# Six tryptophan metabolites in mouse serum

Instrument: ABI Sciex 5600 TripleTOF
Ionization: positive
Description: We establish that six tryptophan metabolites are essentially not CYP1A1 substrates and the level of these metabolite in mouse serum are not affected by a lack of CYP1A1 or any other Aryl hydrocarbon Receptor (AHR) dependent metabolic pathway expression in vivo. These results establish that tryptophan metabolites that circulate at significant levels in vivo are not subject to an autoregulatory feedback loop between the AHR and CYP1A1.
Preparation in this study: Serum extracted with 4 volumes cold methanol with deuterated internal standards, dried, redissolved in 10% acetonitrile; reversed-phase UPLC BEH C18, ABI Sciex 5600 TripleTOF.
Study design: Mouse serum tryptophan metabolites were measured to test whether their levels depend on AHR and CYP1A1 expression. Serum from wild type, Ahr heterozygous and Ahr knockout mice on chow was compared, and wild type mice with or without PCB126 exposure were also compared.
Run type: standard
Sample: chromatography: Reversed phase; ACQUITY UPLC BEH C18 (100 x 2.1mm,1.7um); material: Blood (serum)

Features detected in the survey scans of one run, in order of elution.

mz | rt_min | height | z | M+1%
622.408 | 15.96 | 1.7e3 | - | -
343.286 | 16.00 | 2.9e4 | 1 | 11
431.748 | 16.00 | 7.0e3 | - | -
766.540 | 16.00 | 6.3e3 | - | -
896.544 | 16.00 | 3.9e3 | - | -
727.557 | 16.00 | 2.7e3 | - | -
796.533 | 16.00 | 2.6e3 | - | -
784.036 | 16.00 | 2.3e3 | - | -
414.774 | 16.04 | 4.4e3 | - | -
806.679 | 16.04 | 2.3e3 | - | -
829.554 | 16.08 | 3.2e4 | - | -
704.445 | 16.08 | 3.8e3 | - | -
400.764 | 16.08 | 3.0e3 | - | -
502.497 | 16.08 | 2.8e3 | - | -
876.596 | 16.08 | 2.8e3 | - | -
810.522 | 16.08 | 2.2e3 | - | -
380.253 | 16.08 | 1.7e3 | 2 | 66
808.578 | 16.12 | 1.5e5 | 1 | 28
703.575 | 16.12 | 1.2e5 | 1 | 51
343.788 | 16.12 | 1.3e4 | - | -
725.557 | 16.12 | 1.2e4 | 1 | 66
825.543 | 16.12 | 4.6e3 | 2 | 92
811.591 | 16.12 | 3.9e3 | - | -
371.264 | 16.12 | 3.4e3 | 2 | 58
868.518 | 16.12 | 2.4e3 | - | -
806.570 | 16.16 | 9.4e5 | - | -
422.762 | 16.16 | 9.6e3 | 1 | 30
818.061 | 16.16 | 6.0e3 | - | -
746.570 | 16.16 | 3.1e3 | - | -
888.529 | 16.16 | 3.0e3 | - | -
783.031 | 16.16 | 2.8e3 | - | -
869.531 | 16.16 | 2.6e3 | - | -
383.791 | 16.16 | 1.6e3 | - | -
822.558 | 16.20 | 8.2e3 | - | -
803.998 | 16.20 | 7.8e3 | 1 | 71
764.560 | 16.20 | 4.6e3 | - | -
836.032 | 16.20 | 4.0e3 | - | -
415.275 | 16.20 | 3.5e3 | - | -
842.576 | 16.20 | 3.1e3 | - | -
390.772 | 16.20 | 2.5e3 | - | -
928.477 | 16.20 | 2.5e3 | - | -
845.533 | 16.20 | 2.4e3 | - | -
805.012 | 16.24 | 4.2e3 | - | -
432.251 | 16.24 | 4.2e3 | - | -
878.541 | 16.24 | 2.8e3 | - | -
787.540 | 16.24 | 2.4e3 | - | -
880.555 | 16.24 | 2.1e3 | - | -
827.553 | 16.24 | 1.7e3 | - | -
754.540 | 16.28 | 3.7e3 | - | -
766.575 | 16.28 | 3.5e3 | - | -
906.573 | 16.28 | 3.4e3 | - | -
823.527 | 16.28 | 2.1e3 | - | -
822.602 | 16.28 | 2.1e3 | - | -
608.393 | 16.28 | 2.0e3 | - | -
385.168 | 16.32 | 3.9e3 | - | -
896.534 | 16.32 | 2.5e3 | - | -
386.169 | 16.32 | 2.3e3 | - | -
387.161 | 16.32 | 1.7e3 | - | -
796.586 | 16.36 | 2.8e3 | 1 | 33
706.578 | 16.36 | 2.6e3 | - | -
720.554 | 16.36 | 2.2e3 | - | -
476.310 | 16.36 | 1.8e3 | - | -
827.054 | 16.36 | 1.8e3 | - | -
888.558 | 16.36 | 1.8e3 | - | -
793.589 | 16.39 | 8.9e3 | - | -
834.530 | 16.39 | 4.4e3 | 2 | 110
385.166 | 16.39 | 3.9e3 | - | -
822.536 | 16.39 | 3.2e3 | - | -
809.530 | 16.39 | 2.9e3 | - | -
837.031 | 16.39 | 2.8e3 | - | -
433.249 | 16.39 | 2.7e3 | 2 | 65
814.563 | 16.43 | 4.0e3 | - | -
868.528 | 16.43 | 2.9e3 | - | -
807.427 | 16.43 | 2.8e3 | - | -
802.598 | 16.43 | 2.6e3 | - | -
817.555 | 16.47 | 4.5e3 | - | -
812.026 | 16.47 | 3.2e3 | - | -
770.065 | 16.47 | 2.8e3 | - | -
824.583 | 16.51 | 2.8e3 | - | -
825.037 | 16.51 | 2.7e3 | - | -
789.555 | 16.51 | 2.2e3 | - | -
790.562 | 16.55 | 1.8e4 | 1 | 53
792.588 | 16.55 | 1.5e4 | - | -
774.565 | 16.55 | 5.0e3 | - | -
706.536 | 16.55 | 4.7e3 | 1 | 65
850.587 | 16.55 | 4.0e3 | - | -
845.523 | 16.55 | 3.3e3 | - | -
798.564 | 16.55 | 2.5e3 | - | -
678.471 | 16.55 | 2.4e3 | - | -
842.534 | 16.55 | 2.4e3 | - | -
436.254 | 16.55 | 2.0e3 | - | -
824.036 | 16.55 | 1.9e3 | - | -
718.567 | 16.55 | 1.8e3 | - | -
829.050 | 16.55 | 1.8e3 | - | -
807.074 | 16.55 | 1.8e3 | - | -
947.498 | 16.55 | 1.8e3 | - | -
820.586 | 16.59 | 9.0e3 | - | -
772.550 | 16.59 | 5.9e3 | 1 | 46
848.552 | 16.59 | 4.4e3 | - | -
836.029 | 16.59 | 2.9e3 | 2 | 76
804.998 | 16.59 | 2.9e3 | - | -
810.019 | 16.59 | 2.6e3 | - | -
742.550 | 16.59 | 2.5e3 | - | -
821.534 | 16.59 | 1.8e3 | - | -
801.589 | 16.59 | 1.7e3 | - | -
788.026 | 16.59 | 1.7e3 | - | -
740.514 | 16.63 | 3.4e3 | - | -
779.537 | 16.63 | 2.8e3 | - | -
852.548 | 16.63 | 2.5e3 | - | -
622.410 | 16.63 | 2.4e3 | - | -
797.525 | 16.63 | 2.2e3 | - | -
841.578 | 16.63 | 2.0e3 | - | -
807.573 | 16.67 | 1.2e6 | - | -
801.544 | 16.67 | 5.3e3 | - | -
896.550 | 16.67 | 3.1e3 | 1 | 57
806.647 | 16.67 | 2.8e3 | - | -
794.585 | 16.71 | 4.9e3 | - | -
812.532 | 16.71 | 4.9e3 | - | -
817.568 | 16.71 | 3.2e3 | - | -
724.522 | 16.71 | 1.8e3 | - | -
832.585 | 16.75 | 5.2e4 | 1 | 56
908.506 | 16.75 | 4.5e3 | - | -
892.587 | 16.75 | 3.5e3 | - | -
744.470 | 16.75 | 1.8e3 | - | -
719.574 | 16.75 | 1.6e3 | - | -
416.276 | 16.75 | 1.6e3 | - | -
847.554 | 16.79 | 2.8e3 | - | -
872.560 | 16.79 | 2.6e3 | - | -
836.541 | 16.79 | 2.1e3 | - | -
860.498 | 16.79 | 2.0e3 | - | -
397.382 | 16.79 | 1.7e3 | - | -
850.575 | 16.83 | 2.5e3 | - | -
825.556 | 16.83 | 1.7e3 | - | -
482.404 | 16.87 | 3.7e3 | 1 | 46
391.279 | 16.87 | 2.8e3 | - | -
730.538 | 16.87 | 2.0e3 | - | -
874.571 | 16.87 | 2.0e3 | 1 | 74
767.542 | 16.87 | 1.9e3 | - | -
438.379 | 16.91 | 5.5e3 | - | -
754.539 | 16.91 | 3.2e3 | - | -
805.051 | 16.91 | 3.2e3 | - | -
898.582 | 16.91 | 2.3e3 | - | -
742.566 | 16.91 | 2.0e3 | - | -
787.592 | 16.95 | 5.4e3 | - | -
848.566 | 16.95 | 5.2e3 | - | -
399.308 | 16.95 | 4.0e3 | - | -
650.441 | 16.95 | 3.6e3 | 1 | 59
394.354 | 16.95 | 3.3e3 | - | -
400.311 | 16.95 | 2.3e3 | - | -
788.541 | 16.95 | 2.1e3 | - | -
775.570 | 16.95 | 1.8e3 | - | -
718.540 | 16.95 | 1.8e3 | - | -
445.372 | 16.95 | 1.7e3 | - | -
794.556 | 16.99 | 4.3e3 | - | -
824.570 | 16.99 | 4.2e3 | - | -
810.532 | 16.99 | 3.9e3 | 2 | 146
814.562 | 16.99 | 2.7e3 | - | -
812.563 | 16.99 | 2.2e3 | - | -
830.563 | 17.03 | 1.8e4 | - | -
787.035 | 17.03 | 4.2e3 | - | -
793.560 | 17.03 | 4.1e3 | - | -
812.033 | 17.03 | 2.4e3 | - | -
526.431 | 17.03 | 2.3e3 | - | -
858.498 | 17.03 | 1.9e3 | - | -
443.333 | 17.07 | 5.3e3 | - | -
802.044 | 17.07 | 4.3e3 | - | -
844.519 | 17.07 | 3.0e3 | - | -
845.534 | 17.07 | 2.9e3 | - | -
824.593 | 17.07 | 2.8e3 | - | -
840.582 | 17.07 | 2.7e3 | - | -
824.535 | 17.07 | 2.6e3 | - | -
369.349 | 17.07 | 2.5e3 | - | -
339.160 | 17.07 | 2.3e3 | - | -
411.770 | 17.07 | 2.1e3 | - | -
886.508 | 17.07 | 1.9e3 | - | -
760.521 | 17.07 | 1.9e3 | - | -
857.587 | 17.07 | 1.8e3 | - | -
827.538 | 17.07 | 1.7e3 | - | -
855.559 | 17.11 | 4.7e3 | - | -
816.565 | 17.11 | 4.1e3 | - | -
823.542 | 17.11 | 3.2e3 | - | -
811.595 | 17.11 | 3.1e3 | - | -
782.078 | 17.11 | 2.4e3 | - | -
870.548 | 17.11 | 2.3e3 | - | -
777.536 | 17.11 | 2.0e3 | - | -
834.592 | 17.15 | 1.1e4 | 1 | 39
794.058 | 17.15 | 4.9e3 | - | -
811.529 | 17.15 | 4.4e3 | - | -
846.541 | 17.15 | 4.2e3 | - | -
840.563 | 17.15 | 3.3e3 | - | -
789.544 | 17.15 | 3.1e3 | - | -
842.570 | 17.15 | 2.8e3 | - | -
482.407 | 17.15 | 2.1e3 | - | -
813.041 | 17.15 | 2.0e3 | - | -
439.382 | 17.15 | 1.6e3 | - | -
810.518 | 17.19 | 4.5e3 | - | -
504.343 | 17.19 | 3.1e3 | - | -
779.042 | 17.19 | 2.9e3 | - | -
843.525 | 17.19 | 2.9e3 | - | -
690.465 | 17.19 | 2.7e3 | - | -
